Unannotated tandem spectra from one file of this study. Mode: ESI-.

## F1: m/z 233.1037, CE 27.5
59.0127 25
74.9896 5
93.0004 3
93.0337 6
134.9933 7
149.0091 66
150.0087 5
161.0637 4
173.0452 7
217.0722 90
218.0733 10
233.1036 100

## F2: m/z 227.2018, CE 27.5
227.2018 100

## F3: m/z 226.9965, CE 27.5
57.0334 10
59.0127 5
68.9969 5
71.0127 28
73.0283 6
83.0127 11
85.0284 10
87.0077 5
96.9592 2
99.0078 45
111.0079 37
112.9872 100
113.9905 3
115.0029 3
122.0604 9
129.0187 18
142.9982 9
166.0507 4
173.0088 34
191.0194 7
226.9965 11

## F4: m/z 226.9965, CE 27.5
57.0334 10
59.0127 5
68.9969 5
71.0127 28
73.0283 6
83.0127 11
85.0284 10
87.0077 5
96.9592 2
99.0078 45
111.0079 37
112.9872 100
113.9905 3
115.0029 3
122.0604 9
129.0187 18
142.9982 9
166.0507 4
173.0088 34
191.0194 7
226.9965 11

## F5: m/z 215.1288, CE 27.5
57.0334 1
59.0126 2
61.9872 2
89.0235 1
125.0962 1
144.0084 7
151.1120 1
153.1279 36
154.1311 2
171.0190 1
172.0528 1
197.1181 25
198.1213 2
200.0477 15
201.0512 1
215.1287 100

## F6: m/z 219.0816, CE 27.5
93.0335 1
191.0863 1
219.0815 100

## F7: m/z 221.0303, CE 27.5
59.0126 100
71.0127 8
72.9920 13
73.0284 4
75.0077 2
85.0284 4
87.0079 2
89.0232 4
101.0234 7
113.0235 4
115.0031 2
131.0346 2
133.0136 4
161.0450 6

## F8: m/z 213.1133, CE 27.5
151.1122 13
169.1229 100
170.1263 8
213.1132 23

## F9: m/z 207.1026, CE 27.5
57.0334 4
59.0126 42
71.0126 2
75.0076 3
81.0335 6
85.0285 2
93.0336 52
94.0370 3
95.0492 16
107.0494 14
108.0207 2
109.0650 6
121.0651 3
129.0189 5
145.1014 2
147.0289 5
149.0236 3
163.1123 100
164.1158 10
177.0190 15
192.0426 17
207.1025 41

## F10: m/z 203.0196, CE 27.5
57.0334 2
59.0126 5
60.9918 2
69.0334 50
70.0367 1
71.0127 39
72.9920 8
75.0076 3
79.0179 7
83.0128 2
85.0285 6
87.0078 10
95.0127 8
97.0285 68
98.0320 2
99.0079 2
103.9193 2
111.0079 2
113.0237 2
115.0030 8
123.0080 4
129.0189 4
141.0187 15
159.0296 3
185.0087 2
187.0257 1
203.0196 100

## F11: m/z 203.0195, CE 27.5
57.0332 2
59.0126 10
67.0178 2
69.0334 56
70.0367 1
71.0127 36
72.9920 6
75.0075 4
79.0178 3
85.0284 7
87.0077 11
95.0128 7
97.0285 73
98.0317 3
99.0079 4
103.9193 11
104.9765 2
111.0079 3
113.0233 3
115.0029 7
123.0075 3
129.0187 5
130.9432 4
141.0186 21
148.9539 7
159.0293 2
203.0195 100

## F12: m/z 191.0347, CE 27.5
59.0126 7
85.0284 8
87.0077 5
111.0079 13
119.0497 2
121.0287 100
122.0320 7
147.0444 7
191.0351 11

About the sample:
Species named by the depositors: Musa balbisiana
Mass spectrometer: Q Exactive
Project: Reference metabolome of Musa balbisiana, several tissues, redundant spectra removed
